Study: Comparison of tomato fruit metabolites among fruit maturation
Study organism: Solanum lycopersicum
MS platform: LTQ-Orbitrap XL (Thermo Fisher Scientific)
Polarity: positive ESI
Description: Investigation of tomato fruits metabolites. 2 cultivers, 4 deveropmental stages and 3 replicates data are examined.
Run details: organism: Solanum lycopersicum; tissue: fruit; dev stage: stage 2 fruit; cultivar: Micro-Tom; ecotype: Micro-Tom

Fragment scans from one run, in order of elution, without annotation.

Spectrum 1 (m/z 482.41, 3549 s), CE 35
464.66 (100), 282.70 (10), 465.70 (6)

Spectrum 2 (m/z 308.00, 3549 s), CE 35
265.91 (100), 162.80 (44), 266.76 (21)

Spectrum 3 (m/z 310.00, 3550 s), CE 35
290.36 (100), 291.81 (97), 289.15 (96), 268.75 (69), 137.90 (46), 283.73 (21), 265.29 (13)

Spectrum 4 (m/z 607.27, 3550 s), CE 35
606.85 (100)

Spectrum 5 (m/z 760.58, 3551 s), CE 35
546.79 (100), 742.72 (45), 547.88 (12), 743.80 (5), 742.11 (3)

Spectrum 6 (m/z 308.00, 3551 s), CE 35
286.91 (100), 171.11 (49), 272.09 (48), 306.00 (42), 262.13 (30), 246.85 (29), 219.27 (26), 272.78 (26), 255.30 (26)

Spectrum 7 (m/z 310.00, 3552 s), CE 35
291.93 (100), 291.20 (66), 264.03 (41), 268.26 (38), 289.83 (15)

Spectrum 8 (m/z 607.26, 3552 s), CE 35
606.90 (100)

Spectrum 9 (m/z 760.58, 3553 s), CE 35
546.82 (100), 742.70 (44), 547.81 (10), 743.79 (6)

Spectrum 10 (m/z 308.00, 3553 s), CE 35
296.16 (100), 290.70 (79), 272.71 (27)

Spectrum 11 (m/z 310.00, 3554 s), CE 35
291.83 (100), 267.83 (88), 290.93 (32), 197.84 (17), 268.85 (11), 306.87 (11), 281.15 (7), 247.02 (5)

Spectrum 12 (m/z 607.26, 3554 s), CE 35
606.85 (100)

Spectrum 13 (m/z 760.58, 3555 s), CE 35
546.77 (100), 742.72 (38), 547.88 (9), 743.86 (3), 742.03 (3)

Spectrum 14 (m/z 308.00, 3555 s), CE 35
271.95 (100), 247.94 (40), 278.88 (37), 270.17 (17), 227.80 (17)

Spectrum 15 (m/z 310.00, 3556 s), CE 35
291.82 (100), 267.70 (73), 265.82 (23), 251.74 (12), 266.76 (11), 293.22 (10), 283.84 (7)

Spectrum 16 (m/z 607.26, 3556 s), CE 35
606.86 (100)

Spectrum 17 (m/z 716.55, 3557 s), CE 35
502.77 (100), 698.70 (36), 503.78 (9), 698.05 (5), 716.88 (3), 699.77 (2)

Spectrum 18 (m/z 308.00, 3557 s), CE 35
289.86 (100), 290.72 (27), 266.75 (17)

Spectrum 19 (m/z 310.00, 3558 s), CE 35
291.78 (100), 267.71 (92), 281.71 (40), 241.76 (17), 265.72 (10), 252.01 (7)

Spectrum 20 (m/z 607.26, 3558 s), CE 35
606.89 (100)

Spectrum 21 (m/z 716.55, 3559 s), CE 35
502.81 (100), 698.68 (43), 503.79 (9), 699.76 (4)

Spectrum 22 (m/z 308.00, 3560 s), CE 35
289.84 (100), 266.81 (10), 290.95 (8)

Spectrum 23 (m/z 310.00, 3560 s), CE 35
292.11 (100), 287.19 (49), 281.86 (32), 251.90 (27), 292.87 (25), 249.76 (13)

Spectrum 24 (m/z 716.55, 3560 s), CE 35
502.78 (100), 698.72 (44), 503.89 (9), 699.82 (4), 698.12 (4)

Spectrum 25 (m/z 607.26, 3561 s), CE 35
606.89 (100)

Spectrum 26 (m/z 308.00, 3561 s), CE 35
290.72 (100), 287.12 (54), 305.19 (15), 271.88 (10), 244.78 (8)

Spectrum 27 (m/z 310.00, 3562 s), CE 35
291.72 (100), 281.30 (68), 251.82 (45), 268.70 (41), 292.87 (26), 206.85 (24), 94.88 (19), 290.87 (12), 294.17 (11)

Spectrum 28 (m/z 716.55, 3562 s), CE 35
502.84 (100), 698.68 (47), 503.90 (8), 699.85 (5), 308.71 (2)

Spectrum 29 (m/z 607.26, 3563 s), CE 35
606.91 (100)

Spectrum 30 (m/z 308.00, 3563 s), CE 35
290.19 (100), 290.94 (44), 265.87 (21), 280.88 (18), 287.88 (16), 282.03 (12), 265.18 (11)
